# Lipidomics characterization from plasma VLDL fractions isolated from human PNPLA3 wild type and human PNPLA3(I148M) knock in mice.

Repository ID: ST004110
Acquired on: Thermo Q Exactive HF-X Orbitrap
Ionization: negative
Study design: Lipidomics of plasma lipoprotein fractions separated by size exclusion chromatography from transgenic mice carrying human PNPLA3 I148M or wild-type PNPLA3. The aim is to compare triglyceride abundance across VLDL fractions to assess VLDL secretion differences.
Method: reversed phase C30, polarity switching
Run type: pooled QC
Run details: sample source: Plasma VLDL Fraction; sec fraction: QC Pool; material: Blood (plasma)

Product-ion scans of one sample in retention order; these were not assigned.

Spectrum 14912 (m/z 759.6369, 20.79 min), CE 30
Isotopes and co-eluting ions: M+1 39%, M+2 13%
70.887/895
108.001/846
112.985/822
144.879/997
147.048/938
230.751/881
271.117/999
321.935/904
467.783/962
734.262/871

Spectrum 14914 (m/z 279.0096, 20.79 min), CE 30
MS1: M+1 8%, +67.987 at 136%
128.009/999
169.995/21
215.114/81
232.924/92
243.110/69

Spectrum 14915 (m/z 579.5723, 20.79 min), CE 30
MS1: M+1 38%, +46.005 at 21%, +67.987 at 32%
51.019/73
57.913/78
59.013/598
72.894/79
87.044/75
91.021/140
97.912/68
124.836/76
212.968/397
379.780/75
511.473/199
535.546/128
549.221/66
549.562/192
579.572/999

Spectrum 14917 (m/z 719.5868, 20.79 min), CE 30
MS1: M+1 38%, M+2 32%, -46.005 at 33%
59.013/202
61.987/151
78.991/77
95.062/87
210.979/999
259.291/99
358.029/97
613.583/114

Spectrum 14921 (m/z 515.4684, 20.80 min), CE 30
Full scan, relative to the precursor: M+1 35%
60.024/749
87.871/713
91.021/923
97.039/771
154.178/681
247.251/749
311.170/999
365.180/802
437.924/723

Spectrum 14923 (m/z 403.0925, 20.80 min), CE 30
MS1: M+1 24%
100.933/618
115.920/999
115.927/174
119.883/183
123.040/169
153.828/161
158.975/708
297.045/186
338.855/238

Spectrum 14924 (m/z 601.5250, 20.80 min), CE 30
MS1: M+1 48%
91.968/715
210.268/999
291.954/835
475.294/722
493.282/809

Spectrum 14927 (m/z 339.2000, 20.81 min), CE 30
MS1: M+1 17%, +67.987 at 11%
128.009/47
129.988/19
264.134/20
266.171/17
339.200/999

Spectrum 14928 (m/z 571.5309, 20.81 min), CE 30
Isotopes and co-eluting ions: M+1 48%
91.021/74
210.255/999
210.269/136
471.983/75
480.034/73

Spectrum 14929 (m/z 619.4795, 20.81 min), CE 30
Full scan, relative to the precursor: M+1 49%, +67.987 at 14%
59.013/451
150.988/457
189.177/401
209.954/443
228.123/366
263.963/444
398.400/402
402.808/394
432.239/381
511.950/446
551.541/999
553.179/393

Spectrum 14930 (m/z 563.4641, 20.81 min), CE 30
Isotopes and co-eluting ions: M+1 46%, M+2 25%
52.925/321
57.023/327
59.013/601
76.075/270
111.067/285
275.177/301
296.969/321
495.478/999

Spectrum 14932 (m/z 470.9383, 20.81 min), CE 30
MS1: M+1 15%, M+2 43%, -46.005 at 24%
70.894/202
91.021/449
93.017/306
122.880/213
130.862/214
329.077/264
379.358/999

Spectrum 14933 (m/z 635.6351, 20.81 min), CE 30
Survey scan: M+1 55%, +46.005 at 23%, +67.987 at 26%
51.034/79
59.013/944
61.987/97
91.021/115
115.028/81
142.128/77
162.213/96
210.910/999
255.234/99
331.237/73
473.040/97
491.358/82
591.609/93
605.623/364
635.633/573

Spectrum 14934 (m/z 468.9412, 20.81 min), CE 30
59.013/999
78.969/281
112.985/638
205.090/302
286.313/296
365.793/361
383.083/328
424.425/605

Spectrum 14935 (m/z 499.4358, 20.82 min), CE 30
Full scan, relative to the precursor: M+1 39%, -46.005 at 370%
91.021/206
93.000/96
93.017/610
94.996/62
147.098/50
167.095/52
273.970/57
312.758/62
407.389/259
479.430/121
499.435/999

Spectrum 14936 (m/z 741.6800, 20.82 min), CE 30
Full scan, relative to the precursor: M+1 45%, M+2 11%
72.906/832
145.915/804
385.230/924
495.009/999

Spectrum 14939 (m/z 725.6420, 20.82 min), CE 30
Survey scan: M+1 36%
76.926/71
116.941/70
146.948/65
147.847/77
156.863/64
174.075/80
210.229/235
210.241/999
226.104/88
441.881/67
448.956/68
601.243/74

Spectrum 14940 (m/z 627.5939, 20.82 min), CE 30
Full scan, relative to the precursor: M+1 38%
56.002/350
69.983/345
213.877/999
213.890/625
407.268/360
448.200/397

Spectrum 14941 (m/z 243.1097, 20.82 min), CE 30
59.013/51
100.932/100
107.897/21
113.035/24
113.861/21
115.920/95
120.968/21
127.050/27
146.960/514
153.926/22
158.975/60
159.124/36
174.955/999
181.048/20
187.119/153
199.769/30
215.114/203
225.008/40

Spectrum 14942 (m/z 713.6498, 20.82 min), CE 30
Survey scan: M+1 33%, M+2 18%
64.097/685
87.970/805
111.040/772
114.057/640
213.190/697
305.186/715
472.918/999

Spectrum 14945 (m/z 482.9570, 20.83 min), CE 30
59.013/324
65.092/80
75.008/90
91.021/147
167.211/72
210.919/999
274.312/88
393.412/89
436.460/90
467.392/160

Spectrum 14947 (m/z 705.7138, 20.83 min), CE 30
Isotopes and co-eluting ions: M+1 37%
50.016/142
59.013/999
91.021/156
193.161/140
222.052/157
302.914/171
351.366/176
388.716/145
433.879/162
460.229/156
461.325/156
525.540/156
538.609/164
610.569/157
675.707/197
692.051/150
705.718/239

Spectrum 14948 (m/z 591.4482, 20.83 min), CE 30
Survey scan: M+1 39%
67.077/351
169.094/448
223.075/387
239.114/447
251.835/388
290.754/454
493.424/395
523.510/999

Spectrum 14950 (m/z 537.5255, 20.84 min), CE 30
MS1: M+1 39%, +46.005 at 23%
59.013/999
73.028/93
91.021/148
91.121/65
118.101/64
130.097/71
130.823/58
202.856/70
249.311/65
422.349/71
470.011/71
501.530/78
507.514/431
537.525/929

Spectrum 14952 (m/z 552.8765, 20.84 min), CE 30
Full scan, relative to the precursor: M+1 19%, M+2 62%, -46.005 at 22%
51.017/249
59.013/743
91.021/999
280.807/267
363.963/323
458.034/242
522.536/283
537.472/604

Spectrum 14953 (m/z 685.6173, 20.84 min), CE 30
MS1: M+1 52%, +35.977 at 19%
52.961/699
59.089/711
162.146/811
163.130/824
204.812/770
233.079/699
316.935/809
400.028/718
567.301/795
611.521/999

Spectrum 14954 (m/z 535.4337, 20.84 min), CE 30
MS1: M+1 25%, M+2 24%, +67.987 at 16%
59.013/424
73.061/230
74.891/201
166.043/224
433.690/293
467.448/999

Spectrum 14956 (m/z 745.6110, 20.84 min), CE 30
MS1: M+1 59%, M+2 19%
59.043/292
61.036/303
61.987/433
61.994/331
63.075/246
67.040/254
99.874/263
128.009/436
543.229/279
646.106/311
699.604/999
699.893/423

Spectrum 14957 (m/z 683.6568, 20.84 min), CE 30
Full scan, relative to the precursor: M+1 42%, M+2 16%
53.916/668
69.972/637
109.119/999
138.995/770
162.134/767
162.869/773
245.995/748
381.205/986
399.673/926
451.778/792
481.161/872
623.977/811

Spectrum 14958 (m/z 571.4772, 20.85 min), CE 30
71.049/886
91.021/913
103.091/842
120.128/858
129.015/865
230.193/801
314.010/999
419.770/854
430.823/863
513.784/854
523.967/830

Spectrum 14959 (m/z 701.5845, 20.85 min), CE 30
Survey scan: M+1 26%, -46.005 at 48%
81.118/903
85.054/856
115.986/807
127.040/762
128.009/999
142.182/819
149.009/805
166.956/757
188.017/780
268.943/799
273.236/823
293.091/789
312.093/836
397.112/834
507.477/770
628.435/870
632.276/873
668.685/831

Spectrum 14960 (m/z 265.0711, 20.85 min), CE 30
61.987/276
73.003/187
74.973/187
78.911/178
82.074/199
96.959/695
112.985/999
119.160/221
128.009/509
129.007/284
129.013/793
138.181/198
162.048/182
181.920/195
262.800/189

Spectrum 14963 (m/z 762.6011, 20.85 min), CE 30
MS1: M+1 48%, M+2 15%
59.013/44
61.987/999
148.915/23
162.141/22
535.397/22
746.062/21

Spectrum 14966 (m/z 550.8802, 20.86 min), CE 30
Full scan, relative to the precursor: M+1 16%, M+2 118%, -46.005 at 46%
59.013/999
137.938/338
174.123/328
189.217/429
210.021/321
235.020/328
425.662/372
472.926/370

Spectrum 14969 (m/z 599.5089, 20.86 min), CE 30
91.021/999
117.104/295
179.979/344
302.074/307
345.677/367

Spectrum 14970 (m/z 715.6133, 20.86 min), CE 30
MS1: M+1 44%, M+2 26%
56.892/719
58.080/718
146.851/696
378.212/699
463.417/820
537.451/848
553.234/999
588.952/764
614.780/890
675.158/943

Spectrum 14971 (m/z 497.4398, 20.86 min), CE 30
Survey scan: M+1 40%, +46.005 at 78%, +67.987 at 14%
59.013/140
75.008/96
79.962/78
87.030/89
91.021/592
96.891/88
211.193/591
211.206/397
211.214/121
478.309/95
481.408/999

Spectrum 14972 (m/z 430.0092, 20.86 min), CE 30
58.087/77
67.015/76
77.877/82
100.137/75
106.134/75
128.009/999
211.178/177
211.196/335
211.214/66
226.026/76
279.009/116
291.210/69
344.798/74
344.825/74
401.424/89

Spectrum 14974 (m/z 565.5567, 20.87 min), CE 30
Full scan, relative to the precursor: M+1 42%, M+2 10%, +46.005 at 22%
58.942/74
59.013/884
91.021/213
111.951/77
157.855/74
283.019/81
292.153/65
300.117/78
481.410/84
535.544/356
565.557/999

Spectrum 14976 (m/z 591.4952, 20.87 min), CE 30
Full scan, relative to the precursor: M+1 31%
59.013/425
61.885/361
69.889/322
248.280/347
344.239/358
453.048/375
523.510/999

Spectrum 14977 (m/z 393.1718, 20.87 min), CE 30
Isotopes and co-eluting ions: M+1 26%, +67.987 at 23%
68.004/42
72.006/38
80.013/36
88.087/35
95.127/40
128.030/40
140.023/40
179.058/39
201.171/37
210.927/500
261.109/39
279.948/42
298.099/41
325.184/999

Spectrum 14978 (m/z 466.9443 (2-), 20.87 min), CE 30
68.881/114
70.356/108
86.809/106
87.044/291
112.985/202
210.889/110
210.907/433
210.925/208
214.577/238
214.588/217
238.271/112
269.765/114
302.594/213
423.421/999
435.265/109
437.436/696
453.411/108
899.862/112

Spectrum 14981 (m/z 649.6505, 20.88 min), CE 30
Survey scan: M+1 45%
59.013/999
84.950/57
112.879/56
137.148/55
168.024/63
230.875/63
261.719/56
269.211/58
293.825/61
316.009/66
326.076/69
398.883/69
448.702/65
469.735/70
480.173/80
565.503/69
619.640/294
649.652/537

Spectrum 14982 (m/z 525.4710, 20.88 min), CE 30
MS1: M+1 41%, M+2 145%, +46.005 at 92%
74.989/82
78.933/72
79.075/84
91.021/999
93.000/120
106.981/79
330.743/89
385.032/83
439.666/74
509.439/946

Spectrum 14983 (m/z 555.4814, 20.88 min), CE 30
51.903/109
68.986/95
91.021/867
93.000/147
93.017/999
109.989/94
182.958/113
377.972/101
459.733/99
463.453/816
535.492/379

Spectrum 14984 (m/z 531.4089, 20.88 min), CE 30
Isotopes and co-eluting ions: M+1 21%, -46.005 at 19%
87.023/792
144.889/911
239.184/918
319.116/999
424.386/853
479.800/983

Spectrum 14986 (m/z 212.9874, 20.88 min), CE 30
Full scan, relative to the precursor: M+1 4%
61.987/31
128.009/999
168.989/36

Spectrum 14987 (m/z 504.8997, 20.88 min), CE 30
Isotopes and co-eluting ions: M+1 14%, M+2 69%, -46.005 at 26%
51.050/174
110.043/167
114.957/180
193.069/159
210.997/999
211.010/908
224.895/179
241.733/182
370.075/185
391.188/184
404.175/156
428.867/178
446.165/198

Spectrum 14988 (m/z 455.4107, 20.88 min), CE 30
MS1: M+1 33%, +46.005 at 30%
53.948/61
58.888/59
59.013/146
72.992/59
91.021/122
156.056/74
162.134/64
439.361/129
455.410/999

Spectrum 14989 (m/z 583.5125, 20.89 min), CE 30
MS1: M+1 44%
53.966/111
72.906/118
78.063/101
91.021/794
93.017/999
169.100/111
194.956/104
206.846/113
491.484/441

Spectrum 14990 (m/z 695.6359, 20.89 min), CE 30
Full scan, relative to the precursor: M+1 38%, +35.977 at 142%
91.021/999
93.017/939
128.011/390
130.158/549
162.131/427
178.783/427
228.113/484
240.894/461
247.062/447
497.140/511
564.397/520

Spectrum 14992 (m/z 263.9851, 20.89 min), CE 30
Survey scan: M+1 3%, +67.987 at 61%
61.987/55
128.009/999
195.997/27

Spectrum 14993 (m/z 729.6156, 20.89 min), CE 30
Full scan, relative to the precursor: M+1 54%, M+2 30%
74.947/737
205.186/802
332.295/838
348.289/834
348.806/812
520.711/811
564.586/984
608.759/912
683.608/999

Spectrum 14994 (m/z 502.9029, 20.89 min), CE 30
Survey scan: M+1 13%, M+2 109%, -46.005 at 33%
61.056/928
74.878/999
231.235/852
306.335/890
311.741/844
382.677/863

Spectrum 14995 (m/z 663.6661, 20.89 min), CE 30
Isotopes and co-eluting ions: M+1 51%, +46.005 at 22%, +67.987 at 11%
52.082/77
54.926/76
59.013/999
87.044/99
91.021/139
104.090/86
340.379/88
381.892/92
463.923/98
607.726/95
614.343/90
633.654/281
663.667/621

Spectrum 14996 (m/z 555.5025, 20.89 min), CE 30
63.033/55
87.001/60
91.021/396
93.017/500
210.057/60
221.747/63
242.910/61
247.738/54
272.868/58
463.452/254
555.498/999

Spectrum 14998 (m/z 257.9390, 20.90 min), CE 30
128.009/114
145.941/20
171.956/25
239.824/14
257.939/999

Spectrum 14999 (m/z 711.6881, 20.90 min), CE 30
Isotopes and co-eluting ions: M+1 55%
65.091/589
77.986/678
116.148/671
152.107/689
162.155/780
166.165/802
251.256/743
260.776/666
371.684/788
386.725/711
518.894/830
598.275/754
616.967/780
673.291/999

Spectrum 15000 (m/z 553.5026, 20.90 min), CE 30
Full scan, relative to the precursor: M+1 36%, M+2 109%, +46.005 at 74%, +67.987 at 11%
53.018/78
59.013/85
68.032/78
74.051/72
75.007/93
82.041/76
91.021/999
109.947/74
143.816/77
149.192/80
188.890/76
228.814/75
295.152/93
297.188/76
461.471/93
482.020/82
493.410/104
537.471/689

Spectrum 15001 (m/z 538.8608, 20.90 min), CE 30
59.013/999
85.875/170
91.021/360
97.128/165
120.848/181
147.101/168
162.169/180
175.201/158
213.986/929
277.147/163
508.517/228
523.456/316
